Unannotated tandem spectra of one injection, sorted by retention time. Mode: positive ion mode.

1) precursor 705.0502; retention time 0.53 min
84.9574 : 7 / 208.9235 : 5 / 272.9783 : 5 / 289.9446 : 7 /
291.0092 : 4 / 379.9966 : 4 / 393.9775 : 8 / 414.9569 : 5 /
497.7429 : 5 / 512.7579 : 9 / 517.9964 : 14 / 518.7134 : 9 /
582.0251 : 9 / 593.6656 : 5 / 602.0186 : 20 / 616.9791 : 6 /
644.0104 : 100 / 645.0123 : 28 / 646.0199 : 5 / 677.9791 : 5

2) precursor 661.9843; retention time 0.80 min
269.9868 : 7 / 302.9327 : 5 / 316.7930 : 12 / 331.9496 : 6 /
358.9380 : 8 / 371.9669 : 6 / 455.9871 : 8 / 469.0807 : 7 /
481.1604 : 5 / 563.8117 : 5 / 581.8255 : 7 / 608.7480 : 6 /
622.0297 : 13 / 633.0584 : 5 / 646.0627 : 5 / 659.9824 : 100 /
660.0557 : 8 / 661.9809 : 13

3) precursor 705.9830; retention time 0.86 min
84.9587 : 6 / 88.1121 : 8 / 188.0699 : 7 / 262.9770 : 7 /
278.8731 : 6 / 468.7742 : 6 / 542.7790 : 6 / 565.9426 : 6 /
575.8157 : 7 / 602.0270 : 22 / 603.0128 : 11 / 610.0080 : 6 /
643.9349 : 6 / 644.0113 : 100 / 645.0204 : 8 / 646.0054 : 11 /
649.2733 : 6 / 653.2010 : 7 / 675.7543 : 6 / 683.9816 : 7 /
685.9949 : 8 / 705.9814 : 71

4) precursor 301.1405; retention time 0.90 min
118.9427 : 6 / 136.0171 : 7 / 136.9340 : 11 / 142.9477 : 5 /
173.1177 : 7 / 177.9593 : 6 / 184.1757 : 6 / 211.0482 : 7 /
243.0947 : 7 / 257.2332 : 10 / 277.0873 : 5 / 281.0458 : 8 /
283.1823 : 9 / 299.0569 : 7 / 301.1400 : 100

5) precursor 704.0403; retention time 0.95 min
86.0982 : 7 / 245.9472 : 8 / 290.9276 : 5 / 499.9673 : 7 /
532.8228 : 4 / 538.9951 : 5 / 539.3544 : 5 / 540.0134 : 5 /
562.0040 : 5 / 602.0188 : 12 / 626.9504 : 8 / 628.8102 : 5 /
644.0133 : 100 / 645.0062 : 7 / 646.0317 : 4 / 648.8274 : 4 /
673.7091 : 5 / 685.8237 : 4 / 685.8878 : 5

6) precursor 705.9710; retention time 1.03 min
254.9297 : 5 / 267.9437 : 5 / 274.9341 : 6 / 416.9531 : 4 /
439.2109 : 5 / 441.8205 : 8 / 462.9721 : 4 / 517.9974 : 8 /
540.0021 : 7 / 602.0237 : 5 / 603.0121 : 4 / 637.9252 : 6 /
644.0129 : 100 / 644.8912 : 6 / 645.0046 : 35 / 661.1433 : 9 /
685.9810 : 6 / 686.8855 : 5 / 686.9856 : 5

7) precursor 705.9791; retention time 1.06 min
98.1183 : 8 / 246.9185 : 7 / 261.9180 : 8 / 265.9852 : 7 /
347.9295 : 5 / 424.0492 : 7 / 427.1127 : 10 / 430.9919 : 5 /
547.7396 : 6 / 561.9831 : 5 / 602.0110 : 7 / 623.0364 : 5 /
643.7646 : 10 / 643.9264 : 8 / 644.0108 : 100 / 645.0092 : 21 /
686.0041 : 6 / 689.9410 : 5 / 696.6882 : 4 / 703.9442 : 5 /
705.9840 : 32

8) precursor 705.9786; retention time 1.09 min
82.9470 : 7 / 88.1037 : 7 / 90.0930 : 6 / 102.9735 : 7 /
253.9789 : 7 / 331.9494 : 6 / 393.9796 : 10 / 459.6946 : 6 /
541.9628 : 6 / 582.0402 : 7 / 595.9784 : 5 / 602.0196 : 21 /
606.1925 : 5 / 609.2964 : 7 / 622.0174 : 12 / 639.3185 : 9 /
643.6049 : 7 / 644.0132 : 100 / 645.0106 : 15 / 685.0266 : 9 /
692.9161 : 8 / 705.9767 : 63

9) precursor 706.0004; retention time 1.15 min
447.7702 : 4 / 540.0048 : 4 / 542.0186 : 4 / 602.0248 : 6 /
644.0118 : 100 / 645.0257 : 18 / 678.0049 : 5

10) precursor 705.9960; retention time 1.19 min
84.0791 : 13 / 140.0617 : 5 / 189.1097 : 6 / 330.9159 : 7 /
380.9662 : 5 / 394.9870 : 6 / 441.1348 : 5 / 475.0378 : 6 /
476.7853 : 7 / 535.1044 : 7 / 538.0137 : 10 / 544.8311 : 5 /
573.9774 : 7 / 588.7730 : 5 / 602.0190 : 14 / 603.0125 : 5 /
622.0153 : 6 / 637.9617 : 7 / 643.8782 : 6 / 644.0099 : 100 /
645.0199 : 9 / 648.7296 : 5

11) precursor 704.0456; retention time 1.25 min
83.0164 : 5 / 84.0817 : 11 / 165.0179 : 6 / 204.9695 : 5 /
265.9429 : 4 / 268.9822 : 8 / 294.9350 : 5 / 304.8534 : 6 /
305.9417 : 7 / 351.9589 : 5 / 406.8618 : 5 / 455.9901 : 5 /
562.9902 : 5 / 582.0184 : 5 / 602.0223 : 19 / 603.0121 : 13 /
617.9933 : 8 / 644.0120 : 100 / 645.0129 : 20 / 645.2962 : 5 /
660.3192 : 5 / 685.9863 : 5

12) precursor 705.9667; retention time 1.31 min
84.0814 : 4 / 87.0917 : 7 / 154.9053 : 4 / 250.8873 : 5 /
290.0040 : 8 / 291.9028 : 5 / 352.9644 : 5 / 434.8517 : 5 /
518.9918 : 5 / 582.0023 : 11 / 602.0201 : 16 / 603.0386 : 5 /
613.7622 : 7 / 643.7991 : 7 / 644.0107 : 100 / 644.7250 : 9 /
645.0128 : 24 / 648.2314 : 6 / 657.9707 : 5 / 663.0742 : 7 /
664.0121 : 7 / 669.7986 : 9

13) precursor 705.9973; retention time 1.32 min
251.9223 : 5 / 477.9943 : 5 / 517.9742 : 5 / 581.9894 : 6 /
602.0236 : 4 / 609.8094 : 7 / 644.0093 : 100 / 645.0194 : 15

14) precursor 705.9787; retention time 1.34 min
86.0955 : 6 / 160.9261 : 5 / 177.9589 : 8 / 228.9137 : 6 /
267.9598 : 6 / 393.8859 : 5 / 398.9633 : 7 / 435.9784 : 5 /
446.1233 : 5 / 455.9764 : 7 / 538.7841 : 6 / 587.8730 : 8 /
602.0053 : 5 / 618.8131 : 5 / 622.0323 : 11 / 643.8762 : 6 /
644.0093 : 100 / 644.8975 : 6 / 645.0112 : 15 / 665.9650 : 5 /
696.9233 : 6 / 705.9862 : 50

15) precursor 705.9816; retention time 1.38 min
227.9538 : 5 / 304.8561 : 5 / 435.9875 : 6 / 518.0118 : 6 /
522.6484 : 6 / 551.8660 : 9 / 563.0234 : 6 / 582.0153 : 10 /
602.0165 : 12 / 603.0282 : 8 / 603.7183 : 8 / 622.0337 : 10 /
643.9368 : 10 / 644.0157 : 100 / 644.1383 : 8 / 645.0025 : 5 /
645.1078 : 7 / 646.0590 : 7 / 658.9332 : 6 / 669.9833 : 6 /
703.9853 : 5 / 705.9885 : 23

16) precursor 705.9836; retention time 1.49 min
85.0854 : 10 / 351.9683 : 12 / 457.0026 : 9 / 457.9793 : 12 /
463.8961 : 9 / 518.0123 : 15 / 519.0167 : 7 / 525.2465 : 11 /
540.0021 : 9 / 567.9353 : 8 / 602.0253 : 18 / 603.0172 : 11 /
604.0423 : 9 / 611.9773 : 8 / 632.9530 : 10 / 644.0134 : 100 /
644.4012 : 11 / 645.0192 : 29 / 681.1389 : 12 / 685.9702 : 7 /
703.9534 : 7 / 705.9767 : 54

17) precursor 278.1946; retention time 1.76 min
87.0415 : 6 / 145.0662 : 8 / 149.0238 : 100 / 150.0244 : 13 /
157.8834 : 6 / 165.0518 : 7 / 168.9630 : 10 / 172.1452 : 8 /
180.0867 : 7 / 199.9660 : 12 / 205.0716 : 6 / 205.0965 : 10 /
225.9111 : 9 / 229.9304 : 19 / 232.9118 : 5 / 261.1985 : 8

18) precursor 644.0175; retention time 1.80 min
180.9765 : 2 / 228.0196 : 1 / 245.9352 : 1 / 271.9424 : 3 /
312.8714 : 2 / 316.9388 : 1 / 322.9824 : 1 / 339.1112 : 1 /
357.2244 : 2 / 365.9745 : 2 / 389.0239 : 1 / 448.5388 : 1 /
487.0790 : 2 / 502.0023 : 1 / 541.7299 : 1 / 582.0201 : 1 /
601.6620 : 2 / 602.0269 : 2 / 623.3309 : 2 / 641.0031 : 11 /
641.9943 : 1 / 644.0079 : 100

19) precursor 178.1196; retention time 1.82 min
119.0489 : 11 / 128.9323 : 4 / 157.9769 : 6 / 178.1230 : 100

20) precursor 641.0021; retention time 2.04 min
208.9695 : 12 / 221.1156 : 16 / 237.1324 : 12 / 349.8841 : 12 /
382.9832 : 16 / 416.8717 : 22 / 417.1833 : 13 / 421.9244 : 22 /
423.0345 : 17 / 472.7930 : 13 / 498.0157 : 16 / 517.9503 : 13 /
534.8931 : 18 / 538.0053 : 13 / 578.8264 : 12 / 580.9343 : 16 /
597.9723 : 11 / 602.0155 : 64 / 611.3937 : 25 / 640.9984 : 100

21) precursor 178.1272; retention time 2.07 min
84.0808 : 30 / 106.9808 : 36 / 116.0315 : 43 / 119.0499 : 100 /
135.0387 : 45 / 155.9767 : 26 / 158.9609 : 38 / 159.1253 : 29 /
174.9862 : 27

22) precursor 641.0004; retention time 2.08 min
123.9946 : 24 / 125.9950 : 30 / 228.9115 : 37 / 285.0247 : 30 /
323.9792 : 50 / 337.4104 : 44 / 347.7959 : 40 / 365.1026 : 34 /
380.9052 : 30 / 416.9928 : 59 / 433.9834 : 33 / 480.0051 : 29 /
488.9129 : 33 / 519.9833 : 27 / 549.1399 : 26 / 583.9872 : 29 /
597.6755 : 60 / 602.0231 : 100 / 622.0356 : 56 / 636.9299 : 43 /
637.9872 : 27 / 639.1449 : 26

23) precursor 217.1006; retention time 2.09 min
143.0117 : 100 / 155.0683 : 62 / 164.0249 : 38 / 177.0133 : 68 /
195.0314 : 70

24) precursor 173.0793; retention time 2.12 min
122.0183 : 5 / 141.9895 : 6 / 145.1017 : 8 / 148.9786 : 6 /
150.0170 : 15 / 150.9638 : 7 / 173.0775 : 100

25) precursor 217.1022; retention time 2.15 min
122.0117 : 3 / 145.1081 : 5 / 147.0803 : 7 / 151.0453 : 6 /
153.9487 : 5 / 155.0730 : 5 / 164.9969 : 4 / 193.9517 : 5 /
195.0210 : 5 / 212.9486 : 6 / 217.1048 : 100

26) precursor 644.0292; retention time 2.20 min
115.0350 : 35 / 252.9258 : 26 / 289.9451 : 18 / 311.9463 : 18 /
373.9529 : 21 / 397.9635 : 34 / 421.1518 : 29 / 470.9291 : 29 /
477.9896 : 18 / 480.8260 : 28 / 488.9653 : 20 / 493.5661 : 31 /
514.0182 : 19 / 517.9985 : 25 / 546.0964 : 30 / 573.1387 : 34 /
602.0231 : 100 / 640.0226 : 27 / 640.9978 : 76 / 641.5109 : 32 /
642.0184 : 25 / 642.1924 : 25

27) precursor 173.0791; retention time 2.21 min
84.9602 : 6 / 102.9665 : 7 / 124.0228 : 7 / 144.0310 : 12 /
150.0133 : 14 / 162.0018 : 6 / 163.0009 : 6 / 167.9770 : 4 /
173.0776 : 100

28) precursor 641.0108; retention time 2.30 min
163.2043 : 57 / 207.0925 : 67 / 212.9157 : 60 / 246.9498 : 93 /
300.9722 : 80 / 331.2077 : 57 / 334.9362 : 87 / 441.1601 : 80 /
445.1047 : 57 / 463.0150 : 83 / 465.9286 : 77 / 527.8683 : 70 /
542.0193 : 57 / 581.9577 : 77 / 602.0203 : 100 / 603.0185 : 53 /
617.9679 : 63 / 630.3270 : 70

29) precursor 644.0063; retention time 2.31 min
210.9785 : 3 / 211.0399 : 2 / 233.0636 : 2 / 243.0049 : 2 /
296.9338 : 3 / 319.9859 : 3 / 364.9540 : 3 / 372.9862 : 3 /
377.8690 : 2 / 442.0926 : 2 / 449.9156 : 3 / 537.6287 : 4 /
556.0030 : 2 / 569.6490 : 2 / 576.2127 : 4 / 579.9839 : 3 /
602.0147 : 3 / 623.0682 : 2 / 640.8234 : 2 / 641.0070 : 17 /
641.5096 : 6 / 644.0093 : 100

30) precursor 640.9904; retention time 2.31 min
121.0366 : 23 / 164.9856 : 23 / 222.9831 : 24 / 243.9461 : 30 /
274.9334 : 27 / 319.8229 : 22 / 356.3530 : 34 / 363.0504 : 31 /
412.8831 : 29 / 491.0183 : 29 / 501.9980 : 29 / 503.0642 : 24 /
512.1595 : 26 / 553.9714 : 25 / 557.9597 : 24 / 560.8569 : 22 /
562.0039 : 34 / 587.4988 : 31 / 602.0215 : 100 / 608.4132 : 23 /
619.9407 : 24 / 638.2793 : 22

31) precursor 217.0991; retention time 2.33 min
84.9605 : 78 / 115.0047 : 63 / 140.9121 : 41 / 143.0136 : 80 /
165.0151 : 61 / 173.0800 : 63 / 176.9774 : 73 / 181.0728 : 51 /
184.1775 : 61 / 187.9445 : 46 / 194.9472 : 100 / 212.9483 : 39 /
215.1263 : 58

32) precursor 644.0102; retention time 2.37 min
132.9856 : 5 / 285.7230 : 9 / 294.1028 : 6 / 315.0784 : 4 /
351.0999 : 5 / 364.8351 : 5 / 424.1196 : 5 / 435.9906 : 5 /
447.0789 : 7 / 447.9371 : 8 / 455.9921 : 6 / 465.3217 : 4 /
496.9818 : 5 / 498.0267 : 5 / 519.0106 : 6 / 539.1119 : 5 /
562.7720 : 5 / 602.0076 : 4 / 638.9716 : 5 / 640.9908 : 17 /
641.4783 : 5 / 644.0103 : 100

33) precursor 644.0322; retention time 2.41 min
184.9622 : 19 / 256.9338 : 20 / 266.8749 : 26 / 286.9156 : 25 /
308.1798 : 38 / 411.1073 : 22 / 416.2254 : 27 / 437.9200 : 22 /
476.0006 : 23 / 481.9861 : 24 / 482.8813 : 20 / 486.9522 : 23 /
499.9793 : 26 / 518.0127 : 37 / 580.2390 : 46 / 581.9802 : 29 /
595.2896 : 20 / 602.0244 : 95 / 634.8005 : 32 / 641.0132 : 97 /
641.5045 : 100 / 642.0147 : 20

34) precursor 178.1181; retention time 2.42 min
91.0569 : 16 / 99.0439 : 25 / 107.0516 : 14 / 118.9228 : 22 /
119.0490 : 100 / 146.9638 : 23 / 158.9632 : 29 / 168.9837 : 20

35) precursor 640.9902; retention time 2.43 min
251.0238 : 17 / 280.1017 : 22 / 305.0708 : 22 / 313.8779 : 17 /
318.8905 : 17 / 320.9216 : 19 / 342.8474 : 32 / 392.8962 : 22 /
458.8446 : 21 / 473.0381 : 19 / 483.2870 : 20 / 494.0966 : 20 /
521.9971 : 17 / 543.0034 : 19 / 557.0636 : 23 / 560.7762 : 21 /
581.1783 : 21 / 582.0032 : 25 / 602.0207 : 68 / 617.0057 : 27 /
622.3019 : 28 / 640.9981 : 100

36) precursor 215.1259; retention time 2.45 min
93.0681 : 12 / 114.0084 : 7 / 116.0672 : 8 / 144.9809 : 6 /
155.0714 : 9 / 156.9324 : 9 / 170.0964 : 7 / 172.0703 : 8 /
183.8550 : 6 / 190.9789 : 6 / 196.1341 : 7 / 197.1623 : 9 /
215.1245 : 100

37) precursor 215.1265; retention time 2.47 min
118.0853 : 10 / 136.0847 : 10 / 144.0454 : 11 / 156.1011 : 14 /
188.9861 : 8 / 197.1153 : 21 / 211.0201 : 9 / 215.1234 : 100

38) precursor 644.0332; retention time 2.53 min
181.0266 : 32 / 184.9765 : 24 / 217.0992 : 26 / 219.0823 : 33 /
246.9267 : 25 / 252.0916 : 27 / 265.0946 : 23 / 290.9207 : 25 /
346.9987 : 28 / 388.6934 : 37 / 452.1944 : 26 / 473.8410 : 25 /
482.7191 : 28 / 547.8365 : 25 / 553.8077 : 30 / 564.0307 : 23 /
582.0091 : 56 / 582.9139 : 24 / 602.0284 : 45 / 603.0293 : 48 /
641.0051 : 94 / 641.5088 : 100

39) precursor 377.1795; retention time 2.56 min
90.9762 : 7 / 117.9961 : 7 / 135.1157 : 5 / 167.0240 : 8 /
175.0314 : 6 / 189.0328 : 9 / 234.9798 : 5 / 239.1688 : 12 /
252.9290 : 7 / 258.0150 : 7 / 261.1356 : 7 / 267.1108 : 7 /
274.9360 : 5 / 286.9503 : 9 / 301.1159 : 6 / 319.1393 : 9 /
336.9072 : 5 / 337.1792 : 6 / 375.0063 : 5 / 375.1531 : 9 /
375.2920 : 6 / 377.1765 : 100

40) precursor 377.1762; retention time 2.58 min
131.9854 : 4 / 134.0466 : 6 / 149.0565 : 4 / 153.0099 : 6 /
216.9936 : 4 / 243.0285 : 5 / 265.0948 : 5 / 299.1776 : 4 /
305.9021 : 3 / 306.8953 : 3 / 312.0453 : 4 / 315.0687 : 4 /
329.2380 : 4 / 331.2209 : 4 / 332.9832 : 5 / 338.0074 : 4 /
353.0497 : 3 / 355.2102 : 4 / 361.1391 : 3 / 375.1570 : 4 /
375.2325 : 4 / 377.1797 : 100

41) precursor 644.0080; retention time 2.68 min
155.0836 : 4 / 318.9973 : 5 / 363.8017 : 4 / 389.0195 : 5 /
394.0096 : 5 / 410.9387 : 5 / 421.3216 : 6 / 455.9924 : 9 /
465.0672 : 5 / 478.4195 : 7 / 478.6796 : 4 / 495.0126 : 4 /
502.1081 : 5 / 526.1548 : 5 / 582.5304 : 5 / 593.1920 : 5 /
602.0292 : 12 / 622.0258 : 5 / 627.7947 : 5 / 641.0049 : 20 /
642.0167 : 6 / 644.0143 : 100

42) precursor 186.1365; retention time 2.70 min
75.0273 : 7 / 79.0167 : 7 / 81.0695 : 7 / 86.0737 : 9 /
89.0408 : 7 / 93.0371 : 6 / 107.0539 : 9 / 117.9801 : 7 /
121.0689 : 6 / 121.1055 : 6 / 123.0794 : 6 / 126.0483 : 7 /
128.9461 : 12 / 131.0870 : 6 / 139.0762 : 5 / 145.1043 : 14 /
149.0948 : 8 / 163.0908 : 8 / 163.1151 : 100 / 164.1130 : 11 /
181.1267 : 45 / 183.1336 : 6

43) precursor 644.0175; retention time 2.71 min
129.0698 : 4 / 133.0852 : 4 / 267.9435 : 3 / 306.9443 : 4 /
309.9514 : 4 / 359.2507 : 4 / 368.9704 : 3 / 395.9672 : 5 /
408.1697 : 3 / 408.9985 : 4 / 437.1274 : 4 / 477.9896 : 4 /
499.2635 : 3 / 562.9511 : 4 / 566.1015 : 5 / 572.3432 : 5 /
583.2243 : 4 / 600.8836 : 3 / 634.6205 : 5 / 641.0128 : 14 /
641.5063 : 5 / 644.0110 : 100

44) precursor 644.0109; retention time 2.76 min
229.9142 : 3 / 247.9305 : 4 / 275.9441 : 7 / 298.8939 : 5 /
326.1033 : 4 / 334.0493 : 4 / 384.8624 : 3 / 440.0714 : 4 /
454.9690 : 5 / 496.8735 : 4 / 499.9991 : 5 / 513.1266 : 4 /
528.9560 : 3 / 590.0336 : 4 / 602.0214 : 10 / 622.0272 : 5 /
639.9992 : 3 / 640.7085 : 4 / 641.0016 : 18 / 641.5030 : 6 /
642.0097 : 5 / 644.0117 : 100

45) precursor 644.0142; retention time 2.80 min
86.0950 : 5 / 87.0533 : 4 / 159.0633 : 4 / 278.8619 : 4 /
286.8812 : 5 / 307.9361 : 4 / 309.9596 : 6 / 338.9277 : 6 /
342.0795 : 4 / 346.4078 : 6 / 360.9774 : 4 / 435.9805 : 5 /
455.2676 : 4 / 529.7948 : 4 / 533.0676 : 5 / 601.2573 : 5 /
640.9763 : 6 / 641.0107 : 11 / 641.5054 : 8 / 641.9725 : 5 /
642.0149 : 4 / 644.0087 : 100

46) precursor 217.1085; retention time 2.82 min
137.0933 : 27 / 143.0202 : 47 / 166.9487 : 52 / 169.0363 : 31 /
173.0809 : 21 / 174.9529 : 47 / 181.1178 : 33 / 181.8848 : 43 /
195.0175 : 37 / 201.1105 : 26 / 201.1497 : 63 / 205.0641 : 54 /
209.1396 : 27 / 212.9375 : 30 / 212.9605 : 100 / 214.9338 : 21

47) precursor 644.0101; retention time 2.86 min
188.9478 : 6 / 257.0188 : 6 / 258.8947 : 5 / 308.9991 : 8 /
346.0315 : 6 / 365.2282 : 6 / 481.0440 : 7 / 484.9653 : 6 /
488.5983 : 7 / 498.0345 : 6 / 502.0128 : 6 / 506.8288 : 7 /
519.0907 : 6 / 526.9729 : 7 / 529.5729 : 8 / 548.8421 : 7 /
602.0309 : 27 / 604.0259 : 6 / 640.9468 : 7 / 641.0007 : 12 /
641.5066 : 6 / 644.0083 : 100

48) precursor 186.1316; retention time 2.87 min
75.0306 : 7 / 79.0209 : 6 / 85.0527 : 10 / 89.0443 : 7 /
93.0359 : 5 / 95.0175 : 6 / 127.0959 : 7 / 135.0818 : 9 /
138.0411 : 10 / 143.0854 : 6 / 143.9577 : 5 / 145.0987 : 4 /
147.1004 : 5 / 153.0920 : 10 / 163.1161 : 100 / 163.9425 : 5 /
181.1229 : 35 / 182.1383 : 8 / 184.1358 : 8 / 186.1280 : 34

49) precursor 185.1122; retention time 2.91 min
93.0367 : 11 / 107.0519 : 13 / 117.9785 : 7 / 125.0983 : 7 /
126.0392 : 7 / 127.0891 : 20 / 136.9587 : 10 / 145.0975 : 5 /
145.9350 : 7 / 148.1164 : 4 / 159.0239 : 6 / 159.9751 : 6 /
160.9661 : 5 / 161.0909 : 6 / 163.1149 : 100 / 163.9392 : 10 /
164.1190 : 7 / 167.1408 : 5 / 179.1040 : 5 / 181.1252 : 48 /
181.9480 : 11 / 185.1146 : 14

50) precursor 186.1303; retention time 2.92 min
77.0033 : 4 / 79.0204 : 6 / 81.0013 : 5 / 93.0359 : 6 /
97.9692 : 6 / 113.0263 : 5 / 122.0694 : 5 / 127.0939 : 13 /
145.1041 : 23 / 151.1121 : 5 / 157.1112 : 6 / 163.0067 : 6 /
163.1145 : 100 / 163.9463 : 6 / 164.1194 : 16 / 167.0693 : 4 /
181.1261 : 50 / 181.9465 : 6 / 182.1262 : 6 / 186.1297 : 29

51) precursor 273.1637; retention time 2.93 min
79.0200 : 79 / 133.0669 : 62 / 158.9429 : 100 / 166.9881 : 87 /
170.9606 : 97 / 182.9930 : 49 / 186.8812 : 54 / 188.0412 : 67 /
217.0984 : 72 / 251.0610 : 64 / 265.0775 : 41 / 266.9817 : 85 /
271.2855 : 41

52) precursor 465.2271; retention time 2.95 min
77.0057 : 7 / 177.1119 : 6 / 206.9819 : 8 / 226.9009 : 5 /
235.0849 : 5 / 259.9456 : 5 / 261.1060 : 6 / 265.0177 : 8 /
275.0160 : 6 / 290.9551 : 4 / 300.8850 : 5 / 347.0468 : 5 /
357.1820 : 5 / 377.1429 : 4 / 390.8778 : 5 / 405.0258 : 8 /
413.0562 : 5 / 419.2282 : 4 / 432.0389 : 9 / 454.0515 : 5 /
457.9517 : 5 / 465.2300 : 100

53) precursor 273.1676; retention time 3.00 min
80.9464 : 9 / 156.0648 : 10 / 164.0770 : 11 / 166.9911 : 10 /
169.1125 : 9 / 177.0204 : 6 / 196.9637 : 8 / 197.1069 : 8 /
203.0385 : 7 / 209.1481 : 8 / 217.0400 : 10 / 223.0004 : 9 /
237.1052 : 9 / 254.1348 : 11 / 269.0966 : 10 / 271.1064 : 6 /
271.1514 : 8 / 273.1710 : 100

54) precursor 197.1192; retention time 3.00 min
83.0817 : 7 / 85.0270 : 8 / 115.0558 : 6 / 119.0880 : 6 /
121.1003 : 6 / 122.9552 : 11 / 123.0442 : 10 / 133.1018 : 16 /
134.0854 : 8 / 135.1180 : 14 / 145.0091 : 8 / 165.0953 : 9 /
179.0682 : 10 / 179.0940 : 8 / 197.1174 : 100

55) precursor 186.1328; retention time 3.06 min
75.0280 : 6 / 83.0807 : 6 / 93.0382 : 6 / 96.0135 : 6 /
99.0610 : 8 / 108.0544 : 5 / 127.0920 : 7 / 130.9646 : 5 /
145.1047 : 13 / 163.1143 : 100 / 163.9321 : 5 / 164.0600 : 6 /
164.1199 : 7 / 165.1189 : 7 / 173.0952 : 8 / 181.0100 : 8 /
181.1251 : 36 / 181.9471 : 4 / 182.1246 : 5 / 186.1323 : 18

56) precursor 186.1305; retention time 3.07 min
75.0264 : 6 / 93.0366 : 6 / 97.0656 : 4 / 109.0642 : 5 /
119.9531 : 4 / 127.0932 : 9 / 145.1024 : 10 / 161.1014 : 5 /
161.9738 : 7 / 163.1145 : 100 / 164.1170 : 13 / 181.1227 : 41 /
186.1304 : 27

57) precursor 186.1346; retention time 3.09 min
83.0875 : 8 / 89.0426 : 8 / 93.0693 : 7 / 97.0291 : 5 /
107.0544 : 15 / 118.0764 : 7 / 125.0643 : 5 / 127.0945 : 25 /
135.0848 : 8 / 145.1048 : 22 / 151.9447 : 9 / 153.9624 : 6 /
163.0893 : 10 / 163.1152 : 100 / 163.1589 : 7 / 164.1124 : 11 /
179.9791 : 5 / 181.0161 : 8 / 181.0884 : 12 / 181.1233 : 17 /
183.1242 : 5 / 186.1370 : 10

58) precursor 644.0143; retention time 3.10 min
197.1645 : 8 / 289.1118 : 10 / 326.1222 : 7 / 333.6537 : 9 /
337.0508 : 8 / 341.2453 : 8 / 394.8423 : 7 / 398.6797 : 17 /
399.4898 : 8 / 433.1204 : 8 / 462.9894 : 8 / 463.7268 : 8 /
467.2186 : 8 / 483.3299 : 9 / 561.3906 : 7 / 573.9788 : 10 /
598.4905 : 8 / 602.0364 : 8 / 640.9972 : 37 / 641.5091 : 11 /
641.9968 : 11 / 644.0070 : 100

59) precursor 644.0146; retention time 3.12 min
103.0860 : 8 / 205.9623 : 5 / 269.0898 : 5 / 271.0581 : 5 /
278.9950 : 8 / 286.1411 : 7 / 337.2066 : 7 / 342.1616 : 7 /
344.1514 : 6 / 350.0867 : 5 / 439.2249 : 5 / 450.0214 : 10 /
463.1255 : 6 / 498.0031 : 5 / 511.8282 : 8 / 549.9987 : 5 /
623.4821 : 5 / 624.5596 : 5 / 638.3029 : 6 / 640.9936 : 23 /
641.7657 : 5 / 644.0108 : 100

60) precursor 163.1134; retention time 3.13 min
80.9463 : 46 / 93.0349 : 35 / 105.0198 : 38 / 127.0936 : 41 /
128.0508 : 100 / 136.0625 : 41 / 140.0594 : 45 / 141.0598 : 41 /
145.1043 : 29 / 146.0750 : 37 / 149.0669 : 62 / 151.0642 : 68 /
157.9861 : 23 / 159.0234 : 47 / 160.0375 : 31 / 163.1098 : 83

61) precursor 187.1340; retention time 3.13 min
75.0265 : 17 / 79.0210 : 5 / 93.0375 : 9 / 95.0153 : 13 /
99.0578 : 9 / 99.0834 : 5 / 118.9429 : 5 / 127.0922 : 21 /
135.0790 : 6 / 145.1030 : 14 / 146.1023 : 5 / 155.0604 : 7 /
163.1150 : 100 / 163.9475 : 9 / 164.1149 : 11 / 167.9709 : 5 /
169.1243 : 6 / 181.1258 : 78 / 181.9501 : 20 / 182.1236 : 14

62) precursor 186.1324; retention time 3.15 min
75.0275 : 7 / 79.0208 : 8 / 127.0830 : 5 / 145.1055 : 7 /
163.1148 : 100 / 164.1158 : 8 / 181.1235 : 37 / 181.9500 : 7

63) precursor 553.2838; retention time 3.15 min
89.0618 : 9 / 99.9920 : 7 / 115.0518 : 9 / 156.9108 : 7 /
249.0834 : 7 / 265.0518 : 13 / 275.9455 : 6 / 280.1818 : 7 /
290.9322 : 9 / 295.0834 : 7 / 323.0750 : 8 / 325.9402 : 9 /
330.1008 : 6 / 356.2361 : 7 / 377.0371 : 8 / 422.6981 : 12 /
425.1054 : 7 / 429.6711 : 7 / 439.0009 : 7 / 460.0728 : 6 /
493.1186 : 9 / 553.2875 : 100

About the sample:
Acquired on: maXis
Study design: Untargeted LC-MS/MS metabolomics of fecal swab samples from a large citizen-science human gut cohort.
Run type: blank
Project: AmericanGut3K dataset
Keywords: Fecal
